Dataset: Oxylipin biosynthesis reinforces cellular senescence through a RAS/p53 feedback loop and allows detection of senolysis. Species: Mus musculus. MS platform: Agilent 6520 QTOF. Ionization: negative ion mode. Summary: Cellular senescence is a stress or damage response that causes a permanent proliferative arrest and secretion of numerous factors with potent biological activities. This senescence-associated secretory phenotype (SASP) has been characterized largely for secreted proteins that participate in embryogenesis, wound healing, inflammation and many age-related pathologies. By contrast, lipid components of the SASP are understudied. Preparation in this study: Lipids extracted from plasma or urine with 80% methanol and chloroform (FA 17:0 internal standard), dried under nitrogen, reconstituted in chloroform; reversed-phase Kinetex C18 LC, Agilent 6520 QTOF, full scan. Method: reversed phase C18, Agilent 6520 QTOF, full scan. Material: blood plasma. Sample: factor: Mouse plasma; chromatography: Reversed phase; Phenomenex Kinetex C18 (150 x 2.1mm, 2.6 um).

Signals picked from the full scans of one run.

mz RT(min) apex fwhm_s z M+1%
403.285 22.44 1.7e3 7 - -
871.546 22.44 1.1e3 7 - -
711.480 22.44 1.1e3 12 - -
231.120 22.44 8.1e2 12 - -
983.022 22.44 7.7e2 33 - -
514.892 22.44 7.3e2 27 - -
199.153 22.46 2.0e3 14 - -
133.054 22.46 9.3e2 17 - -
98.033 22.46 8.1e2 7 - -
96.961 22.47 1.8e3 31 - -
89.024 22.47 1.6e3 15 - -
728.592 22.47 1.2e3 29 - -
81.035 22.47 1.0e3 40 - -
639.455 22.49 2.5e3 19 - -
461.345 22.49 2.2e3 27 - -
293.178 22.49 1.7e3 20 - -
555.363 22.49 1.5e3 12 - -
323.215 22.49 1.3e3 9 - -
643.414 22.49 1.2e3 12 - -
667.455 22.49 1.1e3 12 - -
169.085 22.51 2.4e3 7 - -
155.071 22.51 2.3e3 11 - -
641.569 22.51 2.2e3 53 - -
746.624 22.51 1.2e3 24 - -
521.400 22.51 8.3e2 16 - -
593.122 22.51 7.9e2 35 - -
489.326 22.52 2.0e3 37 - -
190.944 22.52 1.1e3 24 - -
383.229 22.54 2.1e3 29 - -
701.591 22.54 2.1e3 20 - -
425.326 22.54 1.7e3 8 - -
457.083 22.54 1.5e3 21 - -
485.294 22.54 1.3e3 11 - -
755.500 22.54 1.2e3 9 - -
365.263 22.54 9.6e2 6 - -
776.429 22.54 9.6e2 18 - -
926.118 22.54 9.1e2 12 - -
331.146 22.54 8.7e2 12 - -
285.268 22.54 8.6e2 6 - -
332.262 22.54 8.4e2 7 - -
273.135 22.54 7.9e2 11 - -
691.437 22.54 7.7e2 8 - -
321.179 22.56 1.4e3 15 - -
395.315 22.56 1.4e3 9 - -
109.064 22.56 1.2e3 52 - -
229.160 22.56 9.7e2 10 - -
493.379 22.56 9.5e2 14 - -
88.987 22.56 7.4e2 10 - -
125.094 22.57 2.0e3 84 - -
83.014 22.57 1.6e3 120 - -
241.139 22.57 1.5e3 6 - -
490.329 22.57 1.1e3 18 - -
442.255 22.59 2.5e3 36 - -
213.144 22.59 2.3e3 9 - -
697.462 22.59 1.7e3 9 - -
583.374 22.59 1.5e3 10 - -
355.219 22.59 1.4e3 7 - -
101.003 22.59 1.3e3 15 - -
737.484 22.59 1.0e3 12 - -
498.918 22.59 9.6e2 18 - -
899.552 22.59 9.0e2 7 - -
793.519 22.59 8.6e2 14 - -
155.977 22.59 7.5e2 14 - -
383.239 22.61 1.8e3 8 - -
123.080 22.61 1.7e3 47 - -
167.071 22.61 1.5e3 51 - -
137.060 22.61 1.4e3 106 - -
473.313 22.61 1.1e3 12 - -
467.326 22.61 1.1e3 12 - -
905.870 22.61 1.1e3 18 - -
635.467 22.61 7.6e2 12 - -
195.139 22.62 2.3e3 9 - -
167.103 22.62 1.3e3 14 - -
185.081 22.62 1.2e3 5 - -
509.396 22.62 1.2e3 7 - -
183.066 22.62 1.1e3 23 - -
93.032 22.62 1.1e3 45 - -
770.869 22.62 8.4e2 9 - -
249.964 22.64 1.9e3 20 - -
537.397 22.64 1.3e3 13 - -
781.510 22.64 1.2e3 12 - -
945.567 22.64 1.1e3 10 - -
783.493 22.64 1.0e3 11 - -
855.534 22.64 9.3e2 12 - -
499.312 22.64 9.0e2 7 - -
821.505 22.64 8.4e2 12 - -
901.553 22.64 8.3e2 9 - -
111.078 22.66 1.7e3 55 - -
298.231 22.66 1.6e3 18 - -
891.543 22.66 1.3e3 7 - -
378.918 22.66 1.3e3 65 - -
101.010 22.66 1.2e3 14 - -
284.930 22.66 1.2e3 19 - -
353.265 22.66 1.1e3 9 - -
151.075 22.67 1.5e3 39 - -
121.066 22.67 1.1e3 15 - -
123.046 22.67 1.0e3 12 - -
551.408 22.67 8.4e2 9 - -
567.389 22.69 1.5e3 12 - -
711.465 22.69 1.2e3 7 - -
885.543 22.69 1.1e3 8 - -
268.954 22.71 1.9e3 19 - -
535.447 22.71 1.9e3 21 - -
367.266 22.71 1.3e3 15 - -
435.337 22.71 9.6e2 15 - -
525.401 22.71 9.0e2 10 - -
409.322 22.73 1.8e3 10 - -
153.054 22.73 1.3e3 10 - -
561.471 22.73 1.0e3 12 - -
229.176 22.74 2.1e3 17 - -
241.140 22.74 1.9e3 5 - -
553.377 22.74 1.2e3 16 - -
827.523 22.74 1.1e3 11 - -
985.601 22.74 8.3e2 11 - -
811.668 22.76 1.5e3 13 - -
258.240 22.76 1.5e3 17 - -
423.327 22.76 1.3e3 9 - -
133.056 22.76 1.1e3 6 - -
85.065 22.78 1.8e3 92 - -
131.070 22.78 1.6e3 47 - -
173.076 22.78 1.0e3 8 - -
259.155 22.78 8.1e2 10 - -
118.059 22.78 7.8e2 33 - -
585.525 22.79 1.6e3 24 - -
541.372 22.79 1.4e3 8 - -
609.457 22.79 1.4e3 13 - -
497.305 22.79 1.1e3 8 - -
897.804 22.79 9.9e2 20 - -
869.551 22.79 9.4e2 15 - -
895.560 22.79 7.5e2 9 - -
145.052 22.81 2.1e3 52 - -
904.865 22.81 1.5e3 41 - -
509.410 22.81 1.3e3 12 - -
493.381 22.81 1.1e3 8 - -
169.087 22.83 2.4e3 24 - -
137.095 22.83 1.3e3 59 - -
133.051 22.83 1.3e3 6 - -
187.095 22.83 1.2e3 11 - -
147.067 22.83 8.3e2 9 - -
697.471 22.84 1.5e3 4 - -
709.648 22.84 1.4e3 18 - -
473.304 22.84 1.4e3 7 - -
768.866 22.84 1.3e3 88 - -
725.487 22.84 1.2e3 12 - -
963.582 22.84 1.1e3 20 - -
390.304 22.84 1.1e3 12 - -
893.680 22.84 1.0e3 11 - -
155.105 22.86 2.1e3 8 - -
463.387 22.86 1.1e3 15 - -
193.111 22.88 1.1e3 12 - -
311.975 22.88 8.1e2 30 - -
213.149 22.89 2.4e3 11 - -
891.540 22.89 1.5e3 7 - -
555.378 22.89 1.4e3 6 - -
509.388 22.89 1.3e3 17 - -
533.987 22.91 1.6e3 33 - -
811.664 22.91 1.5e3 11 1 62
642.572 22.91 1.4e3 30 - -
279.231 22.91 1.4e3 9 - -
184.177 22.91 1.3e3 21 - -
396.341 22.91 9.2e2 8 - -
549.417 22.91 8.5e2 10 - -
157.085 22.93 2.0e3 13 - -
313.194 22.93 1.4e3 12 - -
463.398 22.93 1.1e3 20 - -
163.108 22.93 9.5e2 9 - -
109.029 22.93 9.0e2 59 - -
770.863 22.93 8.8e2 25 - -
136.990 22.93 7.5e2 11 - -
641.449 22.94 1.8e3 11 - -
667.423 22.94 1.3e3 23 - -
933.001 22.94 1.2e3 27 - -
268.954 22.96 2.1e3 37 - -
143.035 22.96 1.9e3 65 - -
171.066 22.96 1.6e3 23 - -
197.962 22.96 9.4e2 7 - -
135.079 22.96 8.4e2 15 - -
145.053 22.98 1.6e3 11 - -
339.234 22.99 1.7e3 8 - -
867.553 22.99 1.2e3 13 - -
746.625 22.99 1.2e3 26 - -
865.533 22.99 1.1e3 13 - -
887.553 22.99 7.3e2 7 - -
153.054 23.01 1.2e3 15 - -
153.094 23.03 2.3e3 8 - -
143.069 23.03 2.0e3 54 - -
111.078 23.03 1.5e3 43 - -
197.151 23.03 1.4e3 15 - -
728.593 23.03 1.3e3 24 - -
309.270 23.03 9.3e2 9 - -
101.002 23.03 8.3e2 13 - -
1036.997 23.04 1.3e3 8 - -
739.521 23.04 1.1e3 11 - -
353.298 23.04 9.1e2 13 - -
793.536 23.04 9.0e2 8 - -
165.091 23.06 1.5e3 30 - -
417.222 23.06 8.0e2 8 - -
727.589 23.08 2.1e3 55 - -
171.101 23.08 1.8e3 10 - -
155.106 23.08 1.8e3 12 - -
143.103 23.08 1.4e3 42 - -
701.592 23.10 2.0e3 39 1 59
939.128 23.10 2.0e3 39 - -
321.177 23.10 1.8e3 16 - -
341.228 23.10 1.2e3 10 - -
711.455 23.10 1.2e3 10 - -
701.397 23.10 1.2e3 12 - -
767.531 23.10 1.1e3 8 - -
597.405 23.10 1.1e3 8 - -
323.235 23.11 2.2e3 35 - -
109.062 23.11 1.2e3 9 - -
311.239 23.11 9.4e2 10 - -
139.039 23.11 8.6e2 5 - -
80.966 23.13 1.9e3 112 - -
107.049 23.13 7.3e2 22 - -
748.392 23.15 1.3e3 15 - -
567.398 23.15 1.3e3 6 - -
746.621 23.15 9.5e2 29 - -
695.460 23.15 9.5e2 8 - -
125.060 23.16 2.2e3 67 - -
195.139 23.16 2.1e3 9 - -
81.036 23.16 1.1e3 30 - -
462.295 23.16 9.0e2 7 - -
165.123 23.18 1.4e3 18 - -
243.139 23.18 8.4e2 9 - -
656.888 23.20 1.5e3 30 - -
739.465 23.20 1.1e3 10 - -
241.213 23.20 1.0e3 30 - -
385.209 23.20 9.4e2 12 - -
723.580 23.21 1.3e3 9 - -
405.269 23.21 1.1e3 6 - -
396.351 23.21 9.3e2 7 - -
125.023 23.21 8.1e2 23 - -
221.156 23.23 1.6e3 11 - -
167.140 23.23 9.4e2 34 - -
190.944 23.23 8.9e2 15 - -
213.144 23.25 2.1e3 7 - -
364.254 23.25 1.4e3 21 - -
409.319 23.25 1.4e3 7 - -
321.173 23.25 1.2e3 16 - -
217.001 23.25 1.1e3 17 - -
993.104 23.25 1.0e3 21 - -
859.541 23.25 1.0e3 15 - -
273.139 23.25 9.8e2 7 - -
770.869 23.25 8.5e2 8 - -
940.134 23.25 7.9e2 12 - -
769.863 23.25 7.6e2 23 - -
195.136 23.26 1.4e3 9 - -
223.169 23.26 8.1e2 9 - -
1055.942 23.28 1.6e3 102 - -
1112.984 23.28 1.3e3 39 - -
841.967 23.28 1.2e3 147 - -
1010.006 23.28 9.0e2 37 - -
395.340 23.30 1.8e3 17 - -
1122.018 23.30 1.3e3 55 - -
983.007 23.30 1.1e3 12 - -
155.976 23.30 1.0e3 13 - -
873.533 23.30 8.3e2 10 - -
153.091 23.31 2.0e3 16 - -
155.106 23.33 1.5e3 8 - -
409.328 23.33 1.2e3 5 - -
656.546 23.35 2.2e3 15 - -
394.280 23.35 2.1e3 18 - -
767.547 23.35 8.1e2 5 - -
250.965 23.35 7.5e2 11 - -
395.348 23.36 2.1e3 18 - -
171.097 23.36 1.6e3 6 - -
257.236 23.36 8.9e2 16 - -
693.966 23.38 8.2e2 8 - -
114.064 23.38 7.6e2 10 - -
378.916 23.40 1.4e3 9 - -
339.215 23.40 1.3e3 11 - -
385.939 23.40 1.2e3 24 - -
885.530 23.40 9.6e2 4 - -
197.963 23.43 1.4e3 28 - -
709.942 23.43 1.2e3 48 - -
139.038 23.43 9.4e2 16 - -
116.973 23.43 8.0e2 13 - -
199.164 23.45 2.3e3 11 - -
609.474 23.45 9.0e2 4 - -
297.249 23.47 1.6e3 7 - -
381.332 23.48 1.7e3 14 - -
109.065 23.48 1.6e3 36 - -
167.070 23.48 1.3e3 15 - -
768.871 23.48 8.3e2 12 - -
371.208 23.50 1.4e3 13 - -
983.011 23.50 1.1e3 17 - -
155.070 23.52 2.1e3 24 - -
155.103 23.52 2.0e3 7 - -
89.024 23.52 1.4e3 13 - -
337.244 23.52 1.1e3 9 - -
169.086 23.53 2.2e3 54 - -
170.946 23.53 8.4e2 7 - -
656.885 23.55 1.9e3 35 - -
377.306 23.55 1.3e3 15 - -
869.539 23.55 1.2e3 12 - -
724.592 23.55 1.1e3 18 - -
855.537 23.55 1.0e3 15 - -
155.977 23.55 9.1e2 31 - -
681.436 23.55 8.7e2 9 - -
702.593 23.55 8.2e2 15 - -
307.261 23.57 1.8e3 11 - -
157.084 23.57 1.7e3 25 - -
88.011 23.58 1.1e3 24 - -
135.081 23.58 8.3e2 6 - -
362.939 23.60 1.8e3 4 - -
357.200 23.60 1.1e3 8 - -
227.139 23.60 1.1e3 12 - -
187.100 23.60 8.3e2 11 - -
421.331 23.60 7.6e2 7 - -
171.102 23.62 1.3e3 7 - -
722.596 23.62 7.6e2 23 - -
257.167 23.65 1.9e3 12 - -
337.235 23.65 1.4e3 8 - -
583.379 23.65 1.3e3 8 - -
521.913 23.65 1.1e3 27 - -
497.414 23.65 1.0e3 13 - -
405.312 23.65 7.8e2 13 - -
213.148 23.67 2.2e3 37 - -
151.075 23.67 1.1e3 27 - -
153.054 23.67 1.1e3 27 - -
365.275 23.67 1.0e3 16 - -
746.618 23.67 1.0e3 7 - -
143.035 23.68 1.4e3 48 - -
395.337 23.68 1.1e3 9 - -
93.033 23.68 9.8e2 22 - -
151.109 23.68 9.0e2 42 - -
241.138 23.70 1.4e3 10 - -
421.338 23.70 1.0e3 12 - -
967.595 23.70 8.9e2 8 - -
223.025 23.72 8.8e2 16 - -
145.051 23.74 2.1e3 36 - -
153.092 23.74 1.9e3 32 - -
167.072 23.74 1.3e3 22 - -
179.140 23.74 1.1e3 13 - -
123.045 23.74 9.1e2 41 - -
243.146 23.74 9.0e2 10 - -
321.173 23.75 1.8e3 47 - -
325.230 23.75 1.6e3 9 - -
873.538 23.75 8.8e2 12 - -
607.475 23.75 7.3e2 8 - -
89.024 23.77 1.3e3 12 - -
411.316 23.79 7.9e2 7 - -
257.171 23.80 2.0e3 15 - -
473.293 23.80 1.6e3 15 - -
881.539 23.80 1.0e3 9 - -
614.545 23.80 1.0e3 15 - -
337.233 23.82 1.0e3 21 - -
521.417 23.82 8.6e2 13 - -
127.072 23.84 2.0e3 11 - -
131.069 23.84 1.5e3 23 - -
139.108 23.84 1.4e3 19 - -
81.036 23.84 1.2e3 59 - -
409.330 23.84 1.0e3 8 - -
121.065 23.84 7.6e2 15 - -
173.080 23.84 7.6e2 13 - -
695.312 23.85 1.6e3 6 - -
768.862 23.85 1.2e3 34 1 56
871.530 23.85 9.5e2 10 - -
385.939 23.85 8.2e2 9 - -
171.065 23.87 1.5e3 11 - -
279.230 23.89 1.2e3 10 - -
84.010 23.89 1.0e3 36 - -
165.089 23.89 1.0e3 12 - -
855.538 23.90 1.2e3 18 - -
1036.995 23.95 1.6e3 21 - -
825.524 23.95 8.3e2 17 - -
243.148 23.95 8.1e2 8 - -
885.566 23.95 7.6e2 12 - -
803.441 23.95 7.3e2 18 - -
101.003 23.97 1.7e3 25 - -
307.264 24.00 2.2e3 31 1 30
293.171 24.00 1.1e3 10 - -
298.276 24.00 7.4e2 11 - -
89.025 24.02 1.2e3 19 - -
297.262 24.06 1.8e3 28 - -
351.248 24.06 1.1e3 12 - -
953.145 24.07 2.1e3 39 - -
509.401 24.07 7.9e2 7 - -
170.945 24.09 1.2e3 60 - -
695.324 24.11 1.0e3 9 - -
669.461 24.11 8.5e2 9 - -
395.342 24.12 1.1e3 9 - -
159.068 24.14 1.1e3 11 - -
325.235 24.14 1.0e3 7 - -
197.961 24.14 7.7e2 18 - -
167.139 24.14 7.5e2 15 - -
381.333 24.14 7.4e2 6 - -
751.477 24.16 7.9e2 18 - -
145.052 24.17 1.5e3 28 - -
143.068 24.17 1.2e3 10 - -
368.241 24.17 8.8e2 13 - -
143.036 24.17 8.7e2 6 - -
155.105 24.19 1.5e3 11 - -
167.068 24.19 1.0e3 14 - -
514.894 24.19 9.2e2 40 - -
822.441 24.21 1.5e3 18 - -
762.621 24.21 1.4e3 36 - -
390.310 24.21 1.2e3 27 - -
247.116 24.21 9.6e2 9 - -
